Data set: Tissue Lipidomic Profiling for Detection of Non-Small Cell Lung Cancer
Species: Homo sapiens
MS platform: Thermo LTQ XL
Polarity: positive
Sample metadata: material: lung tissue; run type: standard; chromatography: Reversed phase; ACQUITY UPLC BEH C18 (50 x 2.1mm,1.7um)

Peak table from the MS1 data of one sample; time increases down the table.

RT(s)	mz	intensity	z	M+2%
190	332.2198	1.1e5	-	-
190	186.1489	9.6e4	-	-
190	150.0763	7.9e4	-	-
190	164.0820	7.5e4	-	-
190	136.1121	7.1e4	-	-
191	200.1645	1.3e5	-	-
191	131.1625	1.1e5	-	-
191	246.1013	1.0e5	-	-
191	155.0815	9.5e4	-	-
191	123.0807	8.8e4	-	-
191	133.0861	6.7e4	-	-
191	268.0104	6.1e4	-	-
192	175.0978	8.8e4	-	-
193	110.0716	1.2e5	-	-
193	259.1347	9.7e4	-	-
194	458.2807	1.3e5	-	-
194	486.2931	1.1e5	-	-
195	331.3400	1.4e5	-	-
195	242.2841	1.1e5	-	-
195	319.2438	8.8e4	-	-
195	466.2933	7.5e4	-	-
195	433.2421	6.9e4	-	-
197	549.1490	2.5e5	-	-
197	460.2692	2.3e5	-	-
197	400.4150	1.3e5	-	-
197	452.3943	1.2e5	-	-
197	379.3013	1.1e5	-	-
197	312.1661	1.0e5	-	-
197	347.3156	9.4e4	-	-
197	153.1022	8.2e4	-	-
197	252.1886	7.2e4	-	-
198	172.2059	2.1e5	-	-
198	454.3734	1.3e5	-	-
198	351.2700	1.1e5	-	-
198	389.1233	1.0e5	-	-
198	135.0553	9.8e4	-	-
198	365.0818	9.7e4	-	-
198	600.4687	9.6e4	-	-
198	153.0659	9.1e4	-	-
198	206.0668	9.0e4	-	-
198	426.3217	8.5e4	-	-
199	453.3683	2.0e5	-	-
199	451.3223	1.9e5	-	-
199	143.0815	1.6e5	-	-
199	382.3314	1.4e5	-	-
199	394.3527	1.3e5	-	-
199	186.1125	1.1e5	-	-
200	457.4361	2.8e5	-	-
200	118.1229	1.5e5	-	-
200	512.5041	1.5e5	-	-
200	272.2584	1.1e5	-	-
200	410.3475	1.0e5	-	-
200	144.0656	1.0e5	-	-
200	154.0975	1.0e5	-	-
200	350.2303	9.8e4	-	-
200	133.1012	9.2e4	-	-
201	457.2771	4.3e5	-	-
201	526.4315	1.8e5	-	-
201	570.4576	1.4e5	-	-
201	424.2823	1.4e5	-	-
201	592.8740	1.3e5	-	-
201	210.1853	1.2e5	-	-
201	153.0910	1.0e5	-	-
201	128.0707	1.0e5	-	-
201	363.3296	9.9e4	-	-
201	340.3768	7.3e4	-	-
203	404.3135	3.4e5	-	-
203	603.4857	2.9e5	-	-
203	429.3403	1.5e5	-	-
203	433.0895	1.0e5	-	-
203	361.3658	9.9e4	-	-
203	266.0133	8.2e4	-	-
203	344.3160	7.2e4	-	-
204	593.1247	1.1e5	-	-
204	117.0661	1.1e5	-	-
204	173.0802	1.1e5	-	-
204	363.3102	9.6e4	-	-
204	340.3936	8.8e4	-	-
204	341.3517	8.7e4	-	-
204	101.5809	8.7e4	-	-
205	227.2117	1.8e5	-	-
205	346.3316	1.4e5	-	-
205	431.3846	1.3e5	-	-
205	474.2857	1.1e5	-	-
205	311.3138	1.1e5	-	-
205	372.3470	1.0e5	-	-
205	658.9134	1.0e5	-	-
205	681.6137	9.5e4	-	-
205	236.1675	9.3e4	-	-
205	343.3319	9.1e4	-	-
205	300.2898	8.9e4	-	-
205	163.1117	8.5e4	-	-
206	444.3982	2.8e5	-	-
206	420.2144	1.9e5	-	-
206	436.3412	1.8e5	-	-
206	392.3135	1.8e5	-	-
206	425.3046	1.6e5	-	-
206	220.1695	1.3e5	-	-
206	540.4470	1.1e5	-	-
206	357.0081	9.8e4	-	-
207	592.1913	3.2e5	-	-
207	624.1634	2.7e5	1	-
207	409.3384	1.7e5	-	-
207	496.4209	1.4e5	-	-
207	328.2846	1.4e5	-	-
207	294.2427	1.0e5	-	-
207	162.1025	9.9e4	-	-
207	473.2652	9.0e4	-	-
208	480.3530	1.8e5	-	-
208	408.3681	1.4e5	-	-
208	530.3482	1.3e5	-	-
208	730.5463	1.3e5	-	-
208	458.4395	1.2e5	-	-
208	313.1986	1.0e5	-	-
208	685.4357	8.4e4	-	-
208	614.4839	7.8e4	-	-
210	416.3929	2.7e5	-	-
210	595.1370	2.1e5	-	-
210	352.3573	1.9e5	-	-
210	298.3467	1.8e5	-	-
210	355.0697	1.6e5	-	-
210	394.3080	1.1e5	-	-
210	327.2013	1.0e5	-	-
210	252.1885	9.9e4	-	-
210	223.0635	9.7e4	-	-
210	338.1722	8.2e4	-	-
210	360.1329	7.9e4	-	-
211	371.1012	2.5e5	-	-
211	429.3884	1.9e5	-	-
211	548.8478	1.5e5	-	-
211	111.0920	1.1e5	-	-
211	150.0762	1.0e5	-	-
211	449.0579	9.3e4	-	-
211	584.4733	9.0e4	-	-
211	213.1597	8.5e4	-	-
212	505.4210	4.0e5	-	-
212	223.1692	8.5e4	-	-
212	450.0832	8.3e4	-	-
212	137.0249	7.6e4	-	-
213	411.1053	1.1e5	-	-
213	320.2877	1.0e5	-	-
213	173.0807	9.5e4	-	-
213	190.9793	9.4e4	-	-
213	137.0822	8.7e4	-	-
213	489.3983	8.7e4	-	-
214	556.5302	2.9e5	-	-
214	152.0818	1.3e5	-	-
214	758.2214	1.1e5	-	-
214	127.0391	1.0e5	-	-
214	517.3114	1.0e5	-	-
214	314.2690	8.3e4	-	-
214	153.1022	8.3e4	-	-
214	150.0662	8.3e4	-	-
214	309.0192	8.2e4	-	-
214	312.1659	8.0e4	-	-
214	387.3569	7.9e4	-	-
216	796.6299	3.8e5	-	-
216	771.6170	1.9e5	-	-
216	1103.6345	1.2e5	-	-
216	186.1125	1.2e5	-	-
216	116.0709	1.0e5	-	-
216	364.3420	1.0e5	-	-
216	266.0132	9.0e4	-	-
216	229.1798	8.7e4	-	-
216	313.2139	8.3e4	-	-
217	424.3007	3.9e5	-	-
217	110.0604	1.3e5	-	-
217	313.3659	1.1e5	-	-
217	109.0764	1.0e5	-	-
217	185.0919	8.5e4	-	-
217	250.0797	8.0e4	-	-
218	1098.6777	1.4e5	-	-
218	138.0662	1.1e5	-	-
218	443.0354	1.0e5	-	-
219	414.4302	3.2e5	-	-
219	797.6330	2.2e5	-	-
219	161.0821	1.3e5	-	-
219	251.1432	1.0e5	-	-
219	128.0707	9.3e4	-	-
219	406.1060	8.5e4	-	-
220	408.3085	4.4e5	1	-
220	338.3248	1.7e5	-	-
220	467.1941	1.1e5	-	-
220	154.0974	1.0e5	-	-
220	202.1077	8.8e4	-	-
221	653.4406	2.2e5	-	-
221	435.3276	1.7e5	-	-
221	506.4246	1.3e5	-	-
221	445.4007	1.2e5	-	-
221	168.1019	1.1e5	-	-
221	471.4160	1.0e5	-	-
221	571.1428	9.9e4	-	-
221	156.1383	9.6e4	-	-
221	458.4399	8.3e4	-	-
223	520.3331	1.5e5	-	-
223	130.0864	1.3e5	-	-
223	350.3265	1.3e5	-	-
223	819.6161	1.3e5	-	-
223	593.1249	1.1e5	-	-
223	347.3155	1.1e5	-	-
